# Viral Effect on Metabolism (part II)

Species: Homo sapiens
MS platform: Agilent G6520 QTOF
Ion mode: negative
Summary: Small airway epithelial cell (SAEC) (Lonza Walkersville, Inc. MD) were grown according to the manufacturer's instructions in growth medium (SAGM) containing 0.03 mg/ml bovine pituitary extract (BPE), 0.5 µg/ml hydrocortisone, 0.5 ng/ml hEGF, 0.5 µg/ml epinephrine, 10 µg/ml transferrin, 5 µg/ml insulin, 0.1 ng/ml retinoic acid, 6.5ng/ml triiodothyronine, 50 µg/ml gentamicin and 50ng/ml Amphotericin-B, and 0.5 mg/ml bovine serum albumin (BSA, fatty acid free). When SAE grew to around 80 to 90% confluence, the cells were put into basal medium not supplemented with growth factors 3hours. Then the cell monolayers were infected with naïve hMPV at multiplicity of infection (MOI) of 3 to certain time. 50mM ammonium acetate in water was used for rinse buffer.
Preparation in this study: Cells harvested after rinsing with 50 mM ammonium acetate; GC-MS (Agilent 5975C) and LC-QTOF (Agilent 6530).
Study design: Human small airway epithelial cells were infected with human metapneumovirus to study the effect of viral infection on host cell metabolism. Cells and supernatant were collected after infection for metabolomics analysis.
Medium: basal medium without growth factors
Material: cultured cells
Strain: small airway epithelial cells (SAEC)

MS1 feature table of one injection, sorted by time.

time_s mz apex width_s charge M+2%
863 505.281 1.5e3 29 - -
863 359.199 1.3e3 26 - -
864 339.033 2.2e3 101 - -
865 472.256 2.2e3 81 - -
865 529.286 1.7e3 69 - -
866 409.278 2.0e3 208 - -
866 592.330 2.0e3 182 1 -
866 254.026 1.5e3 5 - -
866 341.031 1.3e3 32 - -
867 156.948 1.9e3 33 - -
867 289.117 1.3e3 23 - -
868 462.283 2.2e3 73 - -
868 259.225 1.8e3 150 - -
868 297.204 1.6e3 31 - -
868 255.020 1.6e3 11 - -
868 492.314 1.2e3 11 - -
869 334.145 2.4e3 157 - -
869 477.320 2.1e3 7 - -
869 501.266 1.7e3 8 - -
869 621.354 1.4e3 123 - -
870 543.305 1.3e3 14 - -
870 597.362 1.2e3 14 - -
871 502.254 1.8e3 49 - -
871 294.183 1.5e3 32 - -
871 327.015 1.5e3 9 - -
871 156.951 1.5e3 6 - -
871 543.299 1.3e3 25 - -
871 665.339 1.2e3 33 - -
871 533.262 1.2e3 10 - -
872 312.988 2.1e3 95 - -
872 565.321 2.1e3 88 1 -
872 446.267 2.1e3 20 - -
872 404.233 2.0e3 141 - -
872 490.294 2.0e3 25 - -
872 221.030 2.0e3 23 - -
872 619.341 1.3e3 16 - -
872 485.262 1.3e3 13 - -
872 341.028 1.2e3 6 - -
872 545.289 1.2e3 23 - -
872 306.153 1.2e3 17 - -
873 180.996 1.5e3 8 - -
873 464.289 1.4e3 13 - -
873 478.307 1.3e3 20 - -
874 617.361 1.2e3 28 - -
875 516.299 1.5e3 11 - -
875 286.102 1.4e3 16 - -
875 235.108 1.3e3 7 - -
876 180.994 1.7e3 35 - -
876 287.234 1.6e3 16 - -
876 278.155 1.6e3 212 - -
876 269.246 1.2e3 47 - -
876 248.048 1.2e3 27 - -
877 289.123 1.3e3 9 - -
877 359.196 1.2e3 8 - -
878 321.207 2.2e3 132 - -
878 537.329 1.7e3 38 - -
878 491.284 1.5e3 29 - -
878 492.322 1.3e3 10 - -
878 289.114 1.3e3 8 - -
879 388.137 1.8e3 10 - -
879 610.358 1.5e3 13 - -
879 556.323 1.3e3 41 - -
881 590.356 1.2e3 10 - -
882 301.235 1.6e3 33 - -
882 495.274 1.4e3 15 - -
882 429.263 1.2e3 42 - -
883 635.360 2.2e3 84 - -
883 502.351 2.0e3 13 - -
884 277.058 2.0e3 25 - -
884 423.275 2.0e3 18 - -
884 361.190 1.7e3 22 - -
884 516.292 1.3e3 5 - -
885 513.289 2.1e3 70 - -
885 388.134 1.6e3 54 - -
885 501.265 1.6e3 7 - -
885 307.015 1.3e3 32 - -
886 530.302 1.5e3 15 - -
887 297.203 1.6e3 35 - -
887 375.187 1.6e3 28 - -
887 306.077 1.3e3 22 - -
887 566.317 1.3e3 11 - -
888 497.277 2.2e3 54 - -
888 457.284 1.5e3 9 - -
888 623.365 1.3e3 35 - -
888 295.066 1.2e3 13 - -
889 281.249 2.4e3 214 - -
889 337.231 1.9e3 26 - -
889 311.170 1.8e3 10 - -
889 119.138 1.8e3 38 - -
889 538.327 1.7e3 66 - -
889 276.048 1.6e3 10 - -
889 505.279 1.4e3 10 - -
890 490.299 2.0e3 39 - -
891 419.262 2.1e3 26 - -
891 511.294 1.8e3 34 - -
891 210.917 1.6e3 134 - -
892 430.973 1.3e3 26 - -
892 336.898 1.3e3 31 - -
893 287.232 1.7e3 14 - -
893 359.202 1.3e3 21 - -
